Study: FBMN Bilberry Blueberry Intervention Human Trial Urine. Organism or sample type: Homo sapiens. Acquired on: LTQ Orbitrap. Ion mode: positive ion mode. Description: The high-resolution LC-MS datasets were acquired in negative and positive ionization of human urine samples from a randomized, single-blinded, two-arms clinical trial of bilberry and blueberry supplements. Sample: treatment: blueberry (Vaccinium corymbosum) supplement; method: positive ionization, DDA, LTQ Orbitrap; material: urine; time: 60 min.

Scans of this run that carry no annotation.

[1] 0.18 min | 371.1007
111.0984 6%, 143.0270 6%, 168.2005 7%, 173.0797 6%, 178.0421 6%, 190.7894 6%, 199.7852 12%, 213.8434 5%
262.8111 12%, 262.8874 6%, 282.7817 6%, 301.1397 6%, 314.9305 6%, 315.1092 6%, 315.2752 6%, 315.3034 6%
341.6512 9%, 343.2635 15%, 353.1780 6%, 353.2349 8%, 353.2590 7%, 355.0693 100%

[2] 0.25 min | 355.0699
143.0324 14%, 156.9780 12%, 190.8166 9%, 199.7803 10%, 262.8058 13%, 266.9988 37%, 268.9772 14%, 285.0094 100%
307.6788 11%, 315.1537 10%, 343.2564 14%, 348.9468 8%

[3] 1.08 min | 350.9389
143.0255 5%, 156.9708 4%, 158.9121 52%, 199.7869 5%, 215.0164 6%, 230.9898 29%, 252.9718 100%, 262.7937 7%
307.0409 7%, 343.2420 6%

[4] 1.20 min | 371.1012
97.9764 5%, 143.0310 7%, 199.7907 7%, 262.8147 9%, 307.6722 11%, 314.7314 7%, 314.8895 8%, 343.2683 15%
355.0692 100%

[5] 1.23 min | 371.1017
95.9978 4%, 130.0594 5%, 143.0131 9%, 143.0243 6%, 156.9586 7%, 168.1914 6%, 190.7729 5%, 199.7883 11%
252.0597 5%, 262.7993 13%, 262.8649 6%, 277.8181 5%, 283.7774 6%, 314.7415 6%, 314.8339 7%, 314.8689 6%
314.9001 6%, 314.9931 7%, 343.2448 11%, 353.1561 7%, 355.0694 100%, 367.1874 5%

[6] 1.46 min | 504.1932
143.0478 8%, 168.1880 5%, 191.7861 13%, 199.7852 6%, 262.7950 12%, 283.1928 6%, 299.0603 7%, 307.7099 7%
314.9417 8%, 315.1856 5%, 341.3923 4%, 343.2423 12%, 348.9246 6%, 353.1102 5%, 353.2356 6%, 371.1229 9%
389.1300 100%, 467.1899 24%, 474.9171 9%, 486.1842 11%

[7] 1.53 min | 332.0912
143.0379 12%, 164.1279 5%, 168.1965 8%, 170.9742 7%, 190.8324 8%, 190.8694 6%, 190.8960 7%, 190.9204 11%
190.9870 57%, 191.0556 11%, 191.0721 9%, 191.1018 8%, 191.7749 15%, 199.7876 10%, 262.8071 12%, 278.9800 5%
307.6862 14%, 314.0804 100%, 314.8465 7%, 314.9312 6%, 314.9774 6%

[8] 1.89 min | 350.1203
99.8523 5%, 130.0654 9%, 143.0352 13%, 170.0606 7%, 184.0754 8%, 191.7690 15%, 199.7850 10%, 200.0707 5%
202.0857 7%, 212.0700 10%, 230.0806 19%, 230.1022 6%, 236.8268 6%, 262.8024 13%, 275.0699 24%, 284.0909 71%
314.1019 15%, 314.7922 9%, 314.8508 9%, 314.9114 6%, 332.1126 100%, 343.2518 9%

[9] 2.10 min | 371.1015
139.0020 5%, 141.9118 5%, 143.0363 12%, 153.1454 5%, 156.1683 5%, 156.9823 5%, 168.1927 6%, 191.7715 11%
199.7848 6%, 237.0522 6%, 243.1409 4%, 259.0041 5%, 262.8002 10%, 283.7738 5%, 314.8645 6%, 314.9953 5%
341.6606 7%, 343.2505 12%, 348.9317 7%, 353.0060 5%, 353.2083 8%, 355.0692 100%

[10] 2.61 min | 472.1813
121.9625 5%, 143.0345 13%, 158.0090 5%, 173.0746 7%, 190.8240 6%, 191.7698 17%, 191.7925 5%, 199.7823 8%
227.9884 4%, 243.1128 5%, 262.8052 15%, 265.8483 4%, 296.1488 100%, 299.3718 6%, 307.6831 9%, 314.8230 6%
314.9039 10%, 315.0281 7%, 315.1299 7%, 341.7577 6%, 343.2526 14%, 467.2059 27%

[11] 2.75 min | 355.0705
138.0847 4%, 139.0077 7%, 143.0303 15%, 156.9780 8%, 161.1032 5%, 162.0682 5%, 260.9839 5%, 262.8112 16%
266.9991 32%, 268.9787 13%, 285.0093 100%, 307.6769 11%, 314.8662 6%, 314.9200 8%, 315.0546 5%, 333.9454 5%
341.3275 6%, 343.2627 14%, 348.9207 10%

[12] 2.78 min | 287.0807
143.0399 7%, 177.0670 100%, 191.7758 8%, 199.7874 7%, 236.1420 5%, 262.8094 9%

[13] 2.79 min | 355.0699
108.0637 6%, 136.0468 6%, 143.0396 16%, 156.9879 7%, 191.7742 18%, 199.7899 8%, 236.1445 7%, 240.1375 6%
251.1050 6%, 262.8016 15%, 266.9984 35%, 268.9772 18%, 279.9178 6%, 285.0092 100%, 303.3313 6%, 307.6924 11%
314.8534 7%, 315.0360 7%, 315.1607 7%, 343.2475 13%, 348.9259 7%, 353.2136 8%

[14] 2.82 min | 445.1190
119.0522 5%, 143.0382 11%, 168.1956 8%, 173.0754 8%, 191.7719 10%, 199.7896 9%, 250.0019 6%, 251.9111 7%
257.1092 7%, 262.8053 14%, 281.8210 6%, 307.2600 6%, 307.6875 8%, 314.8907 7%, 315.0841 11%, 315.1253 8%
341.0160 10%, 341.6661 8%, 343.2556 13%, 353.2139 8%, 406.1221 5%, 429.0881 100%

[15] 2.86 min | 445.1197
126.0457 5%, 143.0344 11%, 156.9792 7%, 170.1166 5%, 191.7686 14%, 199.7869 8%, 211.0840 5%, 236.1909 5%
262.7961 8%, 307.6813 8%, 314.8945 6%, 314.9926 5%, 315.0907 6%, 341.0152 10%, 341.6595 10%, 343.2436 12%
347.3779 5%, 359.0273 7%, 383.3350 5%, 383.8080 6%, 388.9538 5%, 429.0878 100%

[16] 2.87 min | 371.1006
94.9619 5%, 115.9045 5%, 143.0312 11%, 145.9010 4%, 190.8177 5%, 227.1808 5%, 234.8336 5%, 250.0869 4%
262.8044 11%, 262.9254 5%, 286.7301 4%, 307.6767 6%, 314.7285 5%, 314.8633 5%, 315.0519 8%, 316.3151 4%
328.3467 4%, 337.9944 5%, 343.2547 12%, 348.9148 6%, 353.2008 5%, 355.0692 100%

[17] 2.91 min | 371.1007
114.8629 4%, 123.0794 4%, 143.0269 11%, 145.0005 5%, 156.9736 7%, 199.7870 6%, 262.8027 12%, 274.0383 5%
279.7321 5%, 283.1906 5%, 307.6665 9%, 314.8403 7%, 315.0388 6%, 341.6868 5%, 343.2511 13%, 348.9233 8%
353.1878 6%, 355.0696 100%

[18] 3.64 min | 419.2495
191.0889 7%, 192.0952 24%, 193.1017 13%, 210.1281 100%

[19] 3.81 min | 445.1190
121.0506 4%, 143.0406 9%, 156.9867 7%, 190.7926 4%, 191.7718 10%, 192.0882 5%, 199.7936 7%, 262.8105 11%
282.8867 5%, 307.6860 9%, 314.7906 6%, 314.9095 9%, 315.0298 8%, 341.0171 9%, 343.2621 13%, 348.9023 6%
357.0515 6%, 359.0301 6%, 383.8097 5%, 406.3573 4%, 429.0874 100%

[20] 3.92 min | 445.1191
114.9657 6%, 134.1710 6%, 140.9548 5%, 143.0452 16%, 191.7834 17%, 199.7899 12%, 262.8093 17%, 307.7077 11%
314.9522 8%, 341.0128 10%, 343.2582 15%, 348.9331 7%, 383.7987 8%, 429.0877 100%, 430.2159 6%

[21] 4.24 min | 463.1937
143.0276 5%, 191.1037 35%, 262.8172 5%, 287.1612 100%, 343.2687 5%

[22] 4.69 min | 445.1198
143.0264 18%, 168.2022 9%, 173.0611 15%, 199.7938 13%, 262.8145 16%, 279.8364 8%, 308.1346 16%, 314.7802 8%
314.9382 7%, 315.0615 15%, 315.2092 8%, 320.1339 20%, 343.2647 13%, 348.9104 10%, 353.1848 25%, 359.0280 10%
368.9354 8%, 383.8314 7%, 406.7429 9%, 420.1527 8%, 427.0157 11%, 429.0877 100%

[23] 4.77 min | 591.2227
168.2023 6%, 199.7935 7%, 262.8164 11%, 283.7810 4%, 307.6745 5%, 310.0414 7%, 314.6989 4%, 314.7766 4%
314.9411 5%, 340.0474 8%, 343.2700 10%, 353.1978 5%, 412.0345 100%, 462.8770 4%, 467.2285 21%, 474.9069 10%
572.1226 24%

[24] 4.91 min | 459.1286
143.0278 5%, 208.0294 5%, 262.8087 6%, 327.0864 100%, 343.2606 5%

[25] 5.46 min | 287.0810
70.9209 6%, 143.0392 7%, 177.0670 100%, 191.7749 7%, 262.8144 5%

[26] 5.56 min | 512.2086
143.0325 17%, 168.2038 6%, 173.0689 17%, 174.0880 5%, 199.7967 8%, 262.8210 12%, 279.1369 100%, 314.7587 7%
314.8053 7%, 314.9128 9%, 315.0721 6%, 315.1100 9%, 315.2619 6%, 343.2762 13%, 348.9140 9%, 353.2007 25%
467.2337 32%, 474.9220 10%, 480.7444 35%

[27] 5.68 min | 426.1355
143.0437 12%, 146.8786 4%, 168.1979 6%, 191.7818 9%, 199.7947 7%, 262.8109 10%, 307.7035 8%, 314.6644 4%
314.7111 6%, 314.8716 8%, 314.9760 7%, 315.1739 5%, 343.2617 9%, 348.8977 5%, 351.1002 100%, 372.3402 5%
408.1148 6%

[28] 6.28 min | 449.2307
143.0381 12%, 156.9850 8%, 191.7751 16%, 199.7970 9%, 227.1272 100%, 235.9833 6%, 262.8092 15%, 265.7515 5%
273.1132 7%, 274.9350 7%, 307.6926 8%, 314.7272 9%, 314.8172 10%, 314.8809 7%, 314.9637 9%, 320.1883 15%
343.2576 13%, 344.1503 11%, 348.1467 10%, 358.3022 6%

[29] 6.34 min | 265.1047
70.9210 11%, 130.0498 30%, 143.0318 15%, 223.0964 100%, 247.1052 16%, 247.1694 22%, 248.0918 36%, 262.8193 21%

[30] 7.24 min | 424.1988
143.0246 5%, 143.0354 8%, 153.1265 6%, 156.9826 4%, 159.9567 4%, 168.1979 5%, 191.7722 7%, 199.7943 7%
231.1408 100%, 248.1672 89%, 262.8105 9%, 307.6847 6%, 314.7917 6%, 341.6885 5%, 343.2637 9%, 348.9290 7%
407.1693 11%

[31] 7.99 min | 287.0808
143.0299 7%, 177.0670 100%, 190.1665 5%, 190.1824 4%, 262.7961 4%

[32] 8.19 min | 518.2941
173.0717 5%, 190.2162 5%, 283.1899 14%, 342.2633 100%, 343.2605 5%, 353.2055 7%, 467.2119 10%, 474.8734 4%
480.7518 10%

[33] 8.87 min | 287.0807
143.0328 4%, 177.0671 100%, 190.1454 4%, 190.1632 4%, 190.1869 5%, 190.2214 6%, 262.8188 4%

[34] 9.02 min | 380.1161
143.0311 15%, 145.0632 6%, 156.9763 9%, 159.9313 6%, 168.1925 8%, 185.0403 6%, 189.0905 6%, 190.2117 8%
190.2408 13%, 199.7996 12%, 209.8948 6%, 262.0515 6%, 262.8017 15%, 300.1587 100%, 301.1106 6%, 302.1855 6%
307.6752 13%, 314.7769 8%, 332.7859 6%, 343.2533 15%, 348.8932 8%, 353.1967 9%

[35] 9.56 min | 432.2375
124.1204 6%, 143.0212 19%, 168.2063 6%, 180.9984 6%, 190.1360 8%, 190.1485 8%, 190.1777 14%, 190.2098 18%
190.2355 7%, 193.9978 6%, 230.9867 6%, 262.8270 16%, 279.8827 5%, 279.9113 5%, 330.7109 6%, 341.6776 7%
341.7235 6%, 343.2798 12%, 343.3126 5%, 353.1718 11%, 377.4116 5%, 387.1795 100%

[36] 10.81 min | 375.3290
91.1059 5%, 110.9604 6%, 143.0308 17%, 170.9592 9%, 171.8824 6%, 190.2294 8%, 190.2437 14%, 199.8072 9%
211.2047 20%, 214.1612 5%, 220.8290 6%, 262.8221 12%, 285.1523 5%, 290.3247 6%, 307.6758 7%, 313.2365 100%
314.7835 7%, 341.6742 12%, 341.7166 6%, 343.2809 11%, 348.8974 10%

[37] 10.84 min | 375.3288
103.8757 4%, 107.9004 4%, 108.0720 5%, 135.0306 5%, 143.0232 10%, 170.9624 5%, 173.0584 17%, 180.1263 5%
190.2168 6%, 190.2384 13%, 199.8083 6%, 211.2053 22%, 226.2357 5%, 236.2533 5%, 262.8130 9%, 313.2365 100%
314.7748 6%, 319.9973 5%, 341.6839 9%, 343.2637 16%, 353.1772 22%, 364.0211 4%

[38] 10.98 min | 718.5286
190.2366 5%, 199.8103 4%, 262.8073 6%, 287.2579 8%, 307.6784 5%, 343.2598 5%, 353.2061 5%, 467.2110 14%
474.9117 5%, 547.3323 9%, 572.1303 15%, 672.7834 12%, 683.8604 4%, 701.5034 100%

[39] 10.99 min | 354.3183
143.0318 17%, 156.9781 12%, 168.2040 12%, 199.8080 11%, 262.8178 11%, 266.9987 9%, 285.0097 36%, 307.6763 13%
313.2913 30%, 314.7270 10%, 331.3025 100%, 341.6631 21%, 343.2725 13%

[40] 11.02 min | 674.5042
190.2385 6%, 262.8087 7%, 287.2578 6%, 307.6715 4%, 341.7064 5%, 343.2581 6%, 348.9050 4%, 467.2119 14%
474.8996 6%, 503.3048 11%, 572.1143 13%, 616.8986 4%, 657.4763 100%, 672.7869 13%

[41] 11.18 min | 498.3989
143.0234 4%, 199.8058 4%, 262.7978 5%, 343.2458 4%, 467.1935 10%, 481.3722 100%

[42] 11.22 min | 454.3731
129.9796 5%, 143.0274 10%, 156.9752 8%, 157.9010 5%, 190.2202 7%, 199.8091 10%, 262.8113 10%, 283.8790 8%
305.7521 5%, 307.6699 9%, 314.7458 7%, 317.1720 6%, 341.6764 7%, 343.2659 10%, 345.2788 5%, 348.9243 11%
353.1953 8%, 363.7910 14%, 371.7530 6%, 395.8919 5%, 403.8908 7%, 437.3460 100%

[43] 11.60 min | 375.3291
116.1033 6%, 143.0397 13%, 156.9870 8%, 168.1817 6%, 170.9836 6%, 191.7758 15%, 199.8026 9%, 211.2054 18%
213.1465 5%, 222.2695 6%, 262.7976 13%, 274.1605 6%, 279.3246 6%, 307.6909 16%, 313.2366 100%, 314.7727 7%
317.2956 6%, 341.6523 50%, 341.7129 7%, 343.2445 13%, 348.9436 8%
